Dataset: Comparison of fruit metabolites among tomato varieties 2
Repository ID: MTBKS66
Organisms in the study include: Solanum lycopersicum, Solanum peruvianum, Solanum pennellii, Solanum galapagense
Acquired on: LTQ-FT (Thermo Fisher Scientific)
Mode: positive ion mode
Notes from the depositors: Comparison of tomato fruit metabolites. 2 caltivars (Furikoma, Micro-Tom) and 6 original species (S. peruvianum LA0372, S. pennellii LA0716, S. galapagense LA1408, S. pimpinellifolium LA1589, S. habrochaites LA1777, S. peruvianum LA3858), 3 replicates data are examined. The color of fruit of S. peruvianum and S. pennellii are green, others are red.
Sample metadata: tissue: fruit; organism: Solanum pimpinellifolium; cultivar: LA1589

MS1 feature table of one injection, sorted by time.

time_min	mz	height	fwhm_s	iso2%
55.46	265.954	8.1e4	12	-
55.46	267.951	7.6e4	23	-
55.46	1101.704	7.0e4	63	-
55.46	829.894	3.4e4	17	-
55.46	415.199	1.5e4	21	-
55.46	834.915	1.3e4	27	-
55.46	553.253	1.0e4	14	-
55.46	610.245	5.2e3	9	-
55.49	810.466	5.6e3	23	-
55.51	540.940	6.6e3	17	-
55.51	811.450	5.1e3	12	-
55.54	830.397	1.1e4	32	-
55.54	1118.737	9.9e3	20	-
55.54	547.938	8.5e3	9	-
55.62	1102.707	4.4e4	63	-
55.62	810.937	2.2e4	12	-
55.62	611.278	1.2e4	38	-
55.62	1115.565	1.1e4	30	-
55.62	1119.733	9.9e3	8	-
55.62	1217.507	8.2e3	11	-
55.62	308.978	5.2e3	26	-
55.64	1361.757	7.7e3	14	-
55.64	810.347	6.3e3	34	-
55.67	1218.575	1.7e4	63	-
55.67	379.040	8.2e3	41	-
55.67	1124.643	5.4e3	11	-
55.69	378.031	8.2e3	21	-
55.72	811.438	9.8e3	41	-
55.72	579.271	6.9e3	18	-
55.72	310.997	6.4e3	32	-
55.74	309.004	5.6e4	17	-
55.74	236.184	3.5e4	23	-
55.77	1125.695	7.3e3	11	-
55.82	153.999	5.7e3	11	-
55.87	553.601	2.4e4	29	-
55.87	1119.741	5.6e3	11	-
55.87	309.000	5.5e3	9	-
55.89	267.951	6.3e4	34	-
55.89	309.005	5.9e4	44	-
55.89	570.330	1.9e4	29	-
55.92	1217.577	1.9e4	29	-
55.92	1102.665	9.3e3	37	-
56.00	1219.581	7.8e3	18	-
56.02	1115.075	9.7e3	23	-
56.02	625.283	6.0e3	15	-
56.05	810.880	3.2e4	8	-
56.07	610.262	9.8e3	20	-
56.10	311.002	5.2e4	14	-
56.10	553.268	2.9e4	20	-
56.10	810.468	4.3e3	20	-
56.13	830.403	9.7e3	15	-
56.13	553.927	7.3e3	17	-
56.15	609.291	5.4e4	22	-
56.15	1125.692	9.2e3	19	-
56.15	553.253	8.2e3	34	-
56.18	1361.769	9.1e3	15	-
56.18	812.924	7.6e3	17	-
56.18	818.898	5.0e3	35	-
56.18	810.969	3.8e3	23	-
56.20	1102.720	3.6e4	20	-
56.25	534.941	9.4e3	15	-
56.31	819.922	4.8e3	14	-
56.33	553.598	2.4e4	28	-
56.33	235.183	1.7e4	14	-
56.33	309.001	6.9e3	17	-
56.33	608.271	6.8e3	18	-
56.36	1102.704	4.4e4	8	-
56.36	810.379	4.2e4	22	-
56.36	810.434	2.2e4	6	-
56.38	1140.659	8.7e3	20	-
56.38	818.395	5.8e3	35	-
56.51	553.263	2.4e4	9	-
56.51	312.999	1.3e4	14	-
56.51	570.314	5.5e3	25	-
56.51	310.006	5.1e3	26	-
56.51	307.991	4.1e3	18	-
56.54	236.184	3.4e4	14	-
56.59	821.414	7.3e3	11	-
56.59	379.040	6.2e3	23	-
56.64	810.467	5.1e3	17	-
56.64	1217.509	3.2e3	14	-
56.66	625.280	8.6e3	25	-
56.66	309.987	4.4e3	20	-
56.69	309.005	4.5e4	17	-
56.69	553.936	8.3e3	15	-
56.74	311.002	5.1e4	29	-
56.74	540.604	4.4e3	12	-
56.84	311.992	1.3e4	11	-
56.87	810.380	4.1e4	11	-
